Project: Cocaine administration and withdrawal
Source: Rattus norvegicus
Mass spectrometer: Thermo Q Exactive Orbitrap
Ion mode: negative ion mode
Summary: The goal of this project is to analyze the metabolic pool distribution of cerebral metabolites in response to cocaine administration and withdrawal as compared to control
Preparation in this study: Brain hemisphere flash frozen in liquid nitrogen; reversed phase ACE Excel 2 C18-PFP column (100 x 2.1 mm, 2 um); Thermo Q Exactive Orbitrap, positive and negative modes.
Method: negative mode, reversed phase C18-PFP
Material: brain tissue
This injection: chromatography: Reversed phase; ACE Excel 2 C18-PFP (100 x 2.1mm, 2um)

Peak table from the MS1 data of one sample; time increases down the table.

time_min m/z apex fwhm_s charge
6.03 889.7 2.6e4 5 -
6.03 370.8 2.1e4 3 -
6.03 566.5 1.8e4 3 1
6.03 577.7 1.4e4 2 -
6.03 696.2 1.0e4 3 -
6.03 630.5 9.3e3 4 -
6.03 705.8 9.1e3 6 -
6.03 381.4 8.6e3 10 -
6.03 747.7 8.6e3 3 -
6.03 507.5 7.9e3 5 -
6.03 461.5 7.4e3 11 -
6.03 887.8 7.4e3 3 -
6.03 351.3 3.3e4 3 -
6.03 539.6 1.3e4 3 -
6.03 787.8 1.2e4 6 -
6.03 878.5 1.1e4 3 -
6.03 700.6 9.7e3 9 -
6.03 590.8 9.2e3 4 -
6.03 707.3 8.0e3 3 -
6.03 757.3 7.3e3 5 -
6.03 644.7 7.0e3 4 -
6.03 734.1 6.4e3 4 -
6.04 891.7 4.0e4 11 -
6.04 653.5 3.2e4 2 -
6.04 964.4 1.3e4 2 -
6.04 879.0 1.1e4 9 -
6.04 293.2 1.1e4 9 -
6.04 865.6 1.0e4 5 -
6.04 919.3 1.0e4 2 -
6.04 744.6 9.1e3 5 -
6.04 946.4 8.8e3 6 -
6.04 699.6 8.8e3 3 -
6.04 917.5 8.5e3 4 -
6.04 756.9 5.9e3 5 -
6.04 449.6 5.8e3 4 -
6.04 271.1 5.5e3 2 -
6.05 979.7 2.0e4 2 -
6.05 863.6 1.9e4 9 1
6.05 291.3 1.3e4 2 -
6.05 966.4 1.3e4 3 -
6.05 608.6 1.2e4 4 -
6.05 430.4 1.2e4 11 -
6.05 629.5 1.2e4 4 -
6.05 905.4 1.2e4 3 -
6.05 602.7 1.1e4 1 -
6.05 929.1 1.1e4 4 -
6.05 795.1 1.0e4 7 1
6.05 379.2 7.6e3 1 -
6.05 703.6 7.3e3 8 -
6.05 111.0 5.6e3 5 -
6.06 326.5 2.8e4 2 -
6.06 840.1 2.0e4 6 -
6.06 671.1 1.6e4 2 -
6.06 837.2 1.5e4 4 -
6.06 625.4 1.0e4 5 -
6.06 686.3 9.5e3 3 -
6.06 907.7 9.2e3 5 -
6.06 941.8 8.8e3 5 -
6.06 829.1 8.3e3 8 -
6.06 850.0 7.8e3 6 -
6.06 754.1 7.4e3 2 -
6.06 741.6 7.4e3 5 -
6.06 479.5 7.3e3 3 -
6.06 181.1 5.7e3 4 -
6.06 653.3 3.0e4 11 1
6.06 634.3 2.3e4 3 -
6.06 404.4 1.8e4 7 -
6.06 364.5 1.8e4 4 -
6.06 633.1 1.8e4 7 -
6.06 925.9 1.6e4 5 -
6.06 929.8 1.4e4 4 -
6.06 829.5 1.2e4 7 -
6.06 702.6 9.7e3 4 -
6.06 975.6 9.6e3 2 1
6.06 506.5 8.2e3 5 -
6.06 856.4 7.8e3 4 -
6.06 913.6 5.6e3 6 -
6.07 647.6 1.5e4 3 -
6.07 803.3 1.3e4 3 -
6.07 583.9 1.3e4 3 -
6.07 872.2 9.7e3 4 -
6.07 970.3 9.1e3 3 -
6.07 944.3 9.1e3 4 1
6.07 113.0 9.0e3 7 -
6.07 965.0 9.0e3 6 -
6.07 581.1 8.2e3 3 -
6.07 201.1 8.2e3 5 -
6.07 939.4 7.8e3 5 -
6.07 716.9 7.4e3 3 -
6.07 850.7 6.7e3 1 -
6.08 804.3 1.9e4 12 -
6.08 788.4 9.2e3 11 -
6.08 431.4 8.3e3 10 -
6.08 709.5 8.0e3 7 -
6.08 836.3 7.8e3 2 -
6.08 250.3 7.6e3 8 -
6.08 946.8 6.9e3 6 1
6.08 231.3 6.4e3 7 -
6.08 504.3 5.9e3 2 -
6.08 697.8 5.6e3 3 -
